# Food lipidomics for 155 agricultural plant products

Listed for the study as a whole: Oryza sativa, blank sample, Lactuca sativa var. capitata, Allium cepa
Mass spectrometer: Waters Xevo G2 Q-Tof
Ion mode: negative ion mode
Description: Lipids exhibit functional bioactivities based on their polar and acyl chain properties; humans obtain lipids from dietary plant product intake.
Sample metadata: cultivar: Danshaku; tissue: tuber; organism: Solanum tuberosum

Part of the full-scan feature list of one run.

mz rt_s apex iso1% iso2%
243.900 862 2.8e2 - -
136.866 862 1.9e2 - -
106.041 862 1.4e2 - -
144.879 863 2.0e2 - -
106.035 863 1.7e2 - -
121.039 863 2.3e2 - -
109.042 863 3.5e2 - -
116.023 864 2.5e2 - -
322.716 864 3.4e2 - -
169.880 864 9.8e1 - -
137.009 864 1.7e2 - -
164.837 865 2.6e2 - -
160.844 865 2.4e2 - -
221.842 865 4.3e2 - -
182.923 865 4.3e2 - -
142.881 865 2.3e2 - -
148.049 865 1.1e2 - -
102.947 865 1.4e2 - -
168.883 865 1.3e2 - -
121.043 865 1.0e2 - -
141.867 865 2.2e2 - -
303.943 866 1.1e2 - -
320.716 866 4.6e2 - -
178.976 866 3.1e2 - -
123.058 866 2.1e2 - -
146.942 866 1.7e2 - -
139.013 867 1.2e2 - -
162.838 867 3.8e2 - -
324.715 867 1.6e2 - -
278.737 867 2.0e2 - -
144.881 867 2.1e2 - -
121.039 867 1.7e2 - -
146.965 867 1.7e2 - -
149.914 868 1.7e2 - -
106.041 868 1.2e2 - -
195.813 868 3.0e2 - -
